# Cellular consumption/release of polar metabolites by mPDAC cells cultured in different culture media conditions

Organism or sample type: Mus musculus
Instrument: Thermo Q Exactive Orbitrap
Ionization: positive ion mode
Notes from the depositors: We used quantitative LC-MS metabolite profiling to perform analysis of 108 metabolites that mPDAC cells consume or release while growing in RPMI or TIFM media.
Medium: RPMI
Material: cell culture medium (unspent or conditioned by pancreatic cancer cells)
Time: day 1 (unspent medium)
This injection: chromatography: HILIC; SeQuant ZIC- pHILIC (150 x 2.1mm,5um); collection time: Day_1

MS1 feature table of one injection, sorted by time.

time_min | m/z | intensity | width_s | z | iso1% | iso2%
5.92 | 356.372 | 9.8e4 | 111 | - | - | -
5.92 | 305.100 | 8.7e4 | 10 | - | - | -
5.92 | 300.202 | 7.1e4 | 26 | - | - | -
5.92 | 114.092 | 5.4e4 | 12 | - | - | -
5.92 | 384.585 | 5.2e4 | 10 | - | - | -
5.92 | 224.333 | 4.3e4 | 8 | - | - | -
5.94 | 180.019 | 2.6e5 | 17 | - | - | -
5.94 | 137.046 | 1.7e5 | 16 | - | - | -
5.94 | 419.316 | 7.0e4 | 79 | - | - | -
5.94 | 159.113 | 6.7e4 | 22 | - | - | -
5.94 | 310.238 | 6.1e4 | 20 | - | - | -
5.94 | 146.712 | 5.4e4 | 6 | - | - | -
5.94 | 208.133 | 4.6e4 | 6 | - | - | -
5.96 | 400.888 | 1.3e5 | 94 | - | - | -
5.96 | 424.127 | 1.3e5 | 5 | - | - | -
5.96 | 123.154 | 8.2e4 | 5 | - | - | -
5.96 | 116.001 | 7.4e4 | 12 | - | - | -
5.96 | 278.212 | 5.6e4 | 18 | - | - | -
5.96 | 284.125 | 4.8e4 | 6 | - | - | -
5.98 | 183.090 | 4.8e5 | 17 | - | - | -
5.98 | 354.337 | 1.3e5 | 16 | - | - | -
5.98 | 159.509 | 8.3e4 | 24 | - | - | -
5.98 | 162.097 | 6.7e4 | 13 | - | - | -
5.98 | 154.087 | 5.4e4 | 28 | - | - | -
5.98 | 380.338 | 4.6e4 | 28 | - | - | -
6.00 | 195.135 | 4.2e5 | 17 | - | - | -
6.00 | 262.129 | 1.4e5 | 12 | - | - | -
6.00 | 121.072 | 1.2e5 | 8 | - | - | -
6.00 | 201.087 | 8.9e4 | 12 | - | - | -
6.00 | 158.097 | 7.9e4 | 47 | - | - | -
6.02 | 112.087 | 1.3e5 | 20 | - | - | -
6.02 | 290.270 | 1.3e5 | 91 | - | - | -
6.02 | 388.343 | 9.4e4 | 8 | - | - | -
6.04 | 280.140 | 5.4e5 | 22 | - | - | -
6.04 | 188.129 | 1.1e5 | 18 | - | - | -
6.04 | 213.124 | 8.6e4 | 12 | - | - | -
6.06 | 74.097 | 6.6e5 | 111 | - | - | -
6.06 | 222.118 | 1.8e5 | 7 | - | - | -
6.06 | 102.066 | 1.8e5 | 10 | - | - | -
6.06 | 85.208 | 1.5e5 | 20 | - | - | -
6.06 | 196.081 | 1.4e5 | 14 | - | - | -
6.06 | 167.044 | 1.2e5 | 5 | - | - | -
6.08 | 274.275 | 2.9e5 | 148 | - | - | -
6.08 | 195.088 | 2.8e5 | 17 | - | - | -
6.08 | 214.100 | 2.8e5 | 18 | - | - | -
6.08 | 188.486 | 1.4e5 | 7 | - | - | -
6.08 | 437.022 | 1.2e5 | 19 | - | - | -
6.08 | 88.806 | 1.0e5 | 7 | - | - | -
6.08 | 93.019 | 9.8e4 | 12 | - | - | -
6.10 | 132.084 | 5.8e5 | 9 | - | - | -
6.10 | 201.160 | 3.5e5 | 23 | - | - | -
6.10 | 144.103 | 2.9e5 | 12 | - | - | -
6.10 | 98.844 | 2.1e5 | 9 | - | - | -
6.10 | 150.113 | 2.0e5 | 54 | - | - | -
6.10 | 332.186 | 2.0e5 | 35 | - | - | -
6.10 | 85.223 | 1.7e5 | 12 | - | - | -
6.10 | 216.327 | 1.6e5 | 17 | - | - | -
6.10 | 159.510 | 1.6e5 | 10 | - | - | -
6.10 | 221.040 | 1.4e5 | 17 | - | - | -
6.10 | 216.059 | 1.3e5 | 11 | - | - | -
6.10 | 224.314 | 1.3e5 | 7 | - | - | -
6.10 | 74.258 | 1.2e5 | 13 | - | - | -
6.10 | 70.637 | 8.4e4 | 8 | - | - | -
6.12 | 132.143 | 6.4e5 | 14 | - | - | -
6.12 | 202.099 | 5.2e5 | 15 | - | - | -
6.12 | 159.566 | 4.9e5 | 9 | - | - | -
6.12 | 400.245 | 3.5e5 | 19 | - | - | -
6.12 | 228.124 | 2.7e5 | 8 | - | - | -
6.12 | 192.066 | 2.2e5 | 14 | - | - | -
6.12 | 90.092 | 2.1e5 | 6 | - | - | -
6.12 | 329.143 | 2.0e5 | 15 | - | - | -
6.12 | 424.001 | 1.9e5 | 14 | - | - | -
6.12 | 154.045 | 1.9e5 | 33 | - | - | -
6.12 | 469.805 | 1.6e5 | 11 | - | - | -
6.12 | 232.648 | 1.4e5 | 18 | - | - | -
6.12 | 85.216 | 1.3e5 | 20 | - | - | -
6.12 | 264.961 | 1.3e5 | 11 | - | - | -
6.12 | 74.232 | 1.3e5 | 15 | - | - | -
6.12 | 121.251 | 1.2e5 | 14 | - | - | -
6.12 | 98.836 | 1.2e5 | 11 | - | - | -
6.12 | 98.852 | 1.0e5 | 9 | - | - | -
6.12 | 81.207 | 9.0e4 | 24 | - | - | -
6.12 | 81.562 | 8.5e4 | 13 | - | - | -
6.14 | 120.102 | 6.0e5 | 135 | - | - | -
6.14 | 166.098 | 5.7e5 | 110 | - | - | -
6.14 | 75.032 | 3.0e5 | 12 | - | - | -
6.14 | 638.262 | 2.8e5 | 14 | - | - | -
6.14 | 553.928 | 2.8e5 | 6 | - | - | -
6.14 | 824.702 | 2.6e5 | 13 | - | - | -
6.14 | 155.091 | 2.5e5 | 19 | - | - | -
6.14 | 335.086 | 2.3e5 | 7 | - | - | -
6.14 | 159.627 | 2.1e5 | 11 | - | - | -
6.14 | 826.717 | 1.8e5 | 17 | - | - | -
6.14 | 294.444 | 1.8e5 | 13 | - | - | -
6.14 | 303.228 | 1.8e5 | 11 | - | - | -
6.14 | 94.785 | 1.7e5 | 14 | - | - | -
6.14 | 165.625 | 1.7e5 | 20 | - | - | -
6.14 | 360.177 | 1.6e5 | 20 | - | - | -
6.14 | 250.891 | 1.6e5 | 13 | - | - | -
6.14 | 245.195 | 1.5e5 | 21 | - | - | -
